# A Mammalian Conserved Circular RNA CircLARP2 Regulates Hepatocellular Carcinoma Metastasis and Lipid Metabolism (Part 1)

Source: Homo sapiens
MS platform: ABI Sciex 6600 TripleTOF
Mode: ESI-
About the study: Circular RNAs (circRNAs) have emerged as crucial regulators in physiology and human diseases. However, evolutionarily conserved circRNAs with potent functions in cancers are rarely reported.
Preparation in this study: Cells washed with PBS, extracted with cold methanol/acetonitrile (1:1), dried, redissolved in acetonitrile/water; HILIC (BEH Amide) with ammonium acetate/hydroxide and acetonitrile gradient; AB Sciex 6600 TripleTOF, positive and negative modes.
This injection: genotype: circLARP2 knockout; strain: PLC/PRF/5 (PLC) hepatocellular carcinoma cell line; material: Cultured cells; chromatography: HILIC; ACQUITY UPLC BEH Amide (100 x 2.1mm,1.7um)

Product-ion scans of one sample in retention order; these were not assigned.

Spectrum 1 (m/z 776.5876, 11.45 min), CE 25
253.2187  147
255.2337  840
269.2498  772
283.2430  175
303.2340  290
327.2342  431
329.2499  953
331.2661  113
357.2814  999
436.2850  123
446.3056  73
464.3169  230
466.3318  160
716.5629  552

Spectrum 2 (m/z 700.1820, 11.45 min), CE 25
255.2339  316
281.2497  999
418.2744  36
436.2848  82
462.3015  24

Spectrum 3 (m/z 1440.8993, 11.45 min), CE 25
82.0305  127
87.0077  383
236.0272  132
251.1839  131
281.2495  427
281.9763  140
282.2552  176
290.0893  999
301.9547  197
660.0268  153
700.5369  146
1440.8903  218

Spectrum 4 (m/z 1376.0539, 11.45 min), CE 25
133.0612  62
227.2010  108
255.2340  999
281.2499  736
436.2833  168
651.3934  74
654.3506  65
674.5135  367
700.5312  371
1066.2683  101
1322.4644  78

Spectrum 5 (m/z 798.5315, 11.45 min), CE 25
96.9595  84
170.0975  56
267.2341  438
269.2493  306
281.2498  999
281.2825  86
283.2656  302
284.2705  127
295.2656  79
305.2491  269
306.2529  441
307.2567  154
517.0812  50
730.5428  477

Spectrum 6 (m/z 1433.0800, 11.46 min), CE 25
255.2334  177
256.2375  37
267.2336  190
268.2359  48
269.2493  108
281.2495  999
282.2531  269
283.2654  54
295.2646  51
436.2839  39
700.5305  198
701.5364  169
730.5371  130
731.5450  141

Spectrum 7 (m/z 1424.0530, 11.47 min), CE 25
255.2341  212
281.2496  999
418.2703  26
436.2839  63
700.5316  314
1424.0485  36

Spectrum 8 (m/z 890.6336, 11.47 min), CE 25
78.9584  59
152.9958  104
233.1707  41
311.2765  156
327.2319  44
339.3294  146
355.2653  999
411.6812  37
474.3338  53
475.3234  93
492.3456  202
557.0478  45
803.5579  72
830.6111  416

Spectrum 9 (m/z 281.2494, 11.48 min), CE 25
93.9163  20
281.2495  999

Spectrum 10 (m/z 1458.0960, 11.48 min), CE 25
255.2339  104
267.2349  50
281.2496  999
282.2536  22
295.2653  109
418.2724  25
436.2866  34
462.3037  22
700.5333  246
726.5482  61
730.5422  41
756.5591  107
1176.4041  21

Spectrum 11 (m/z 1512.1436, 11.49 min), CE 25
127.5805  22
253.2172  32
255.2058  27
255.2332  175
270.7819  23
281.2497  999
303.2355  48
334.2794  24
418.2742  36
436.2866  68
485.6978  24
700.5318  436
1084.1903  27
1286.6705  22

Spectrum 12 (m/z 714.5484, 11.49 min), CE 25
91.0043  40
107.0031  44
179.0987  42
253.2187  180
255.2336  84
279.2329  51
281.2493  999
293.2494  112
411.0717  45
450.3017  58
680.1279  50
714.5519  239

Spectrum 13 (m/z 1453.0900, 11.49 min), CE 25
255.2337  129
259.2435  47
281.2496  865
282.2533  231
303.2341  999
304.2378  317
436.2846  70
446.3055  44
464.3163  133
465.3202  52
700.5308  198
701.5347  184
750.5479  260
751.5506  280

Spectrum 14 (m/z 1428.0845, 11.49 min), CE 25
255.2337  65
281.2496  999
436.2833  27
462.3020  50
700.5316  191
726.5475  216

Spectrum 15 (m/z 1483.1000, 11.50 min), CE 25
267.2345  221
269.2485  153
281.2494  970
282.2531  187
294.9112  118
297.2791  166
303.2340  999
304.2384  286
731.5474  187
750.5510  208
751.5486  228
999.3162  114
1029.7701  113
1145.6522  107

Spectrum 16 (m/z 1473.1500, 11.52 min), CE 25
140.0120  33
196.0377  26
253.2181  54
255.2347  90
281.2496  999
282.2534  256
301.9458  43
303.2344  26
436.2845  38
437.2912  22
700.5297  236
701.5344  224
726.5484  65
727.5451  43

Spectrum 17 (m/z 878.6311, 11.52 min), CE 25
132.0733  127
217.8530  172
283.2448  315
317.0066  142
327.2353  597
329.2515  336
357.2826  737
818.6075  999

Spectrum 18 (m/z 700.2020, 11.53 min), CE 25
253.2181  88
255.2337  97
281.2496  999
418.2745  33
436.2850  80

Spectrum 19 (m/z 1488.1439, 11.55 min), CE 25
253.2183  86
255.2343  72
281.2495  999
282.2530  41
436.2847  59
462.3041  22
700.5319  332
726.5450  83

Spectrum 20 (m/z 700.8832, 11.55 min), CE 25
253.2181  108
255.2337  97
281.2496  999
282.2532  129
418.2744  29
436.2849  73

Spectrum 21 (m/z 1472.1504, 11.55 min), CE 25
253.2183  53
255.2331  63
281.2496  999
282.2532  71
301.9544  21
305.2486  49
306.2528  21
418.2765  20
436.2872  44
700.5286  241
701.5398  23
726.5481  122

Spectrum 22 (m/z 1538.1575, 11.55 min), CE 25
255.2345  31
259.2433  79
264.4574  29
281.2495  268
301.9937  28
303.2340  999
303.2736  48
304.2380  30
305.2465  48
329.2482  161
464.3168  187
700.5275  37
750.5460  408
776.5643  103

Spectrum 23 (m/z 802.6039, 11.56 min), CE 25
253.2173  64
255.2333  60
269.2503  25
279.2351  32
281.2496  999
295.2651  273
309.2827  35
329.2496  224
357.2815  150
383.2976  89
478.3335  72
490.3329  23
715.5325  32
742.5784  450

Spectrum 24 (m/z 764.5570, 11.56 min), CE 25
196.0380  32
227.2028  42
255.2338  864
301.9043  51
303.2336  252
305.2506  80
319.2656  525
331.2655  999
448.3247  32
450.3009  115
462.3025  36
466.3326  55
704.5623  366
764.5647  292

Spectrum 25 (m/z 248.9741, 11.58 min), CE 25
112.9854  6
248.9740  999

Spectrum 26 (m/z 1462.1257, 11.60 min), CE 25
154.8797  30
253.2169  161
255.2349  191
281.2497  999
282.2542  102
290.2896  34
418.2764  34
436.2841  62
596.3382  32
700.5313  425
702.5507  61
1093.5929  35

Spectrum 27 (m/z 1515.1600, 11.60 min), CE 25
253.2172  21
281.2495  999
282.2530  261
307.2654  31
444.2896  23
462.3013  56
700.5288  34
701.5334  23
726.5477  220
727.5503  192

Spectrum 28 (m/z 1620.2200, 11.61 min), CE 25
168.0425  30
255.2339  667
281.2495  641
283.2651  213
309.2811  405
508.3396  34
534.3571  27
746.5697  35
770.6252  49
771.6292  41
772.5897  999
773.5874  51
798.6082  24
832.6100  33

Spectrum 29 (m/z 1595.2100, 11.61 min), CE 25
255.2339  999
256.2372  235
281.2501  448
282.2540  83
283.2662  352
284.2691  106
301.9503  127
309.2817  196
310.2816  56
445.4388  40
746.5759  384
747.5724  314
772.5907  350
773.5908  364

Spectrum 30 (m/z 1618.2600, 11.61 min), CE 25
78.9583  76
168.0427  148
255.2340  108
281.2494  290
301.9502  67
309.2823  96
700.5330  46
743.6114  111
744.6121  116
769.6255  999
770.6295  943
770.7876  50
772.5925  98
773.5956  71

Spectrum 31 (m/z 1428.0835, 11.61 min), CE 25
108.1148  55
133.9415  55
165.1906  50
199.2297  54
234.2438  50
253.2177  59
255.2330  100
281.2497  999
281.2826  97
700.5309  216
726.5485  233

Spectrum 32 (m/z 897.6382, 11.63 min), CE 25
112.9850  999
281.2496  84
423.7974  53
769.6279  112
783.1510  59
837.6254  90

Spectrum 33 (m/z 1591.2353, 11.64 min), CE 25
78.9583  45
168.0433  85
255.2340  55
281.2498  268
282.2525  40
283.2655  55
309.2798  30
329.2502  34
742.5824  52
743.6099  999
744.6107  25
769.6244  77
772.5871  116
773.5897  42

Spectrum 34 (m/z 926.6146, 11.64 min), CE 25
112.9849  999
116.9734  21
196.8842  25
323.1412  26
431.2819  23
618.9302  25

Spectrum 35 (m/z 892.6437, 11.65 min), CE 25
114.1010  55
146.1525  54
241.0117  87
252.8868  73
311.2760  105
355.2652  999
419.2516  69
464.1933  62
494.3651  99
820.3185  78
832.6257  560

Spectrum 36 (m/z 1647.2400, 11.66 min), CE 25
168.0425  29
255.2337  55
281.2496  999
282.2531  238
283.2653  151
284.2675  39
309.2807  251
310.2843  74
534.3580  22
772.5901  249
773.5934  229
798.6054  267
799.6088  263

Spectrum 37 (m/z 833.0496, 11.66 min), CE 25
168.0426  32
255.2337  100
281.2496  999
282.2528  124
283.2653  330
284.2693  41
309.2806  65
508.3410  55
772.5896  297
773.5918  111

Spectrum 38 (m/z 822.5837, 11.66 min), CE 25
168.0439  32
255.2345  86
281.2495  999
282.2534  39
283.2657  329
303.2344  37
305.2520  44
309.2807  91
508.3432  43
772.5919  320

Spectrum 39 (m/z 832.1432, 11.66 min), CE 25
168.0429  25
255.2336  94
281.2495  999
283.2653  319
309.2809  55
508.3423  50
772.5891  314

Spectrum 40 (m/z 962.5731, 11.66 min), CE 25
89.0238  225
101.0238  219
113.0235  147
119.0345  128
143.0346  60
146.9608  303
161.0458  88
174.9559  999
179.0561  112
282.2541  45
592.5740  98
736.6067  45
754.6261  83
916.6770  424

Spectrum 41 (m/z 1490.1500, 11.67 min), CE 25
253.2174  122
254.2216  47
255.2339  285
281.2496  999
282.2538  115
283.2552  29
301.9025  35
436.2832  28
438.3014  62
700.5341  46
701.5349  125
702.5461  512
1018.5869  27
1133.2468  29

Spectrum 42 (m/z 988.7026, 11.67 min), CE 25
89.0238  177
101.0237  109
113.0232  90
116.0740  79
146.9612  296
171.8680  71
174.9558  999
179.0550  90
275.9511  84
301.9472  343
313.8275  69
709.7182  73
711.4626  76
942.6945  338

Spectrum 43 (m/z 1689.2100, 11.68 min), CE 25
112.9849  999
117.2678  38
139.4964  30
144.0290  29
281.2490  87
403.3607  30
452.3630  35
768.0877  29
772.5920  76
1066.7352  32
1203.1783  34
1376.5688  36
1433.8201  35
1535.5216  36

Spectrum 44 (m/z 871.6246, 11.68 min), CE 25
93.0931  97
112.9848  999
199.9839  98
283.2656  146
301.8973  174
305.2507  200
319.2660  262
320.2704  162
743.6278  117
792.3213  107
811.6077  347

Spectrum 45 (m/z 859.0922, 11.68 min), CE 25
168.0426  30
281.2496  999
282.2527  216
309.2811  386
310.2846  91
534.3580  39
798.6042  193
799.6082  203

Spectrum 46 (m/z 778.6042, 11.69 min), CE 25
241.2176  154
255.2337  999
256.2388  24
269.2497  511
285.2603  69
303.2346  53
329.2498  888
330.2525  80
331.2611  50
357.2824  34
448.3223  51
466.3315  148
480.3478  57
718.5786  657

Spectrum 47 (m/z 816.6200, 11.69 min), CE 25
78.9581  75
152.9953  133
279.2339  326
281.2496  342
283.2652  159
307.2654  999
309.2806  58
311.2959  68
419.2589  119
437.2704  41
447.2910  51
466.3323  89
729.5491  148
756.5944  524

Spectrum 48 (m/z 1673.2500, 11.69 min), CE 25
96.9593  22
112.9849  28
181.5454  21
281.2496  999
282.2529  211
309.2810  379
310.2842  99
470.5067  23
516.3402  22
517.4385  23
534.3619  38
798.6060  512
799.6080  443

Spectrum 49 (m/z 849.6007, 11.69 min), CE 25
281.2508  999
282.2530  296
301.9526  674
303.2354  447
399.7010  339
526.9218  384
699.6132  346
730.1254  324
788.6736  301
799.6061  493

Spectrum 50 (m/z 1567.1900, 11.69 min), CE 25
255.2332  682
281.2487  999
282.2509  340
283.2658  388
303.2336  823
304.2374  468
329.2498  927
330.2521  450
718.5803  533
719.5855  577
752.5593  348
753.5565  439
773.5915  531
778.5776  362

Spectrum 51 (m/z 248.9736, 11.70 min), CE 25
117.9739  8
130.1603  7
164.1588  8
198.8380  8
248.9740  999

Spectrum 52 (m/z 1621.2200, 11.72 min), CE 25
168.0425  25
255.2330  27
281.2495  999
282.2531  269
283.2652  325
284.2686  87
309.2796  23
508.3412  50
509.3430  23
772.5895  532
773.5926  508
832.6139  23
833.6125  21

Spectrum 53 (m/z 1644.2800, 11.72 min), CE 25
78.9582  90
168.0428  169
281.2500  177
282.2523  45
283.2650  61
769.6233  48
770.6273  57
772.5817  67
773.5930  55
795.6420  967
796.6453  999

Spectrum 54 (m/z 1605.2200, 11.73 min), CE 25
152.9954  181
207.8558  157
281.2487  999
282.2527  219
283.2656  401
307.2681  286
331.2631  179
729.5543  179
730.5623  205
756.5915  197
757.6011  211
772.5947  323
773.5911  320
794.5759  209

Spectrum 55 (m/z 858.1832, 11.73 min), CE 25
168.0430  32
281.2495  999
309.2811  367
534.3599  40
798.6053  334

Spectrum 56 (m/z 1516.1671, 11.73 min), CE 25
253.2191  61
278.9355  38
279.2340  303
280.2375  128
281.2494  999
282.2529  137
307.2661  162
308.2695  87
369.0529  36
464.3166  65
702.5442  122
726.5496  85
727.5519  204
728.5605  340

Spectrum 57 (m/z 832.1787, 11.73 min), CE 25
168.0427  21
255.2332  27
281.2495  999
283.2651  312
508.3412  54
772.5895  348

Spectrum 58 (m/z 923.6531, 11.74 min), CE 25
90.8687  39
112.9849  999
223.0704  43
545.4427  41
795.6476  109

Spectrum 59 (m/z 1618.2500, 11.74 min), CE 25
78.9581  98
168.0431  210
255.2345  90
281.2499  821
282.2536  135
283.2632  133
309.2812  120
743.6100  277
744.6086  262
769.6251  980
770.6283  999
772.5933  189
798.6093  232
838.3583  88

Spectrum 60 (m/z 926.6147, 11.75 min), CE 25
112.9849  999
281.2512  23
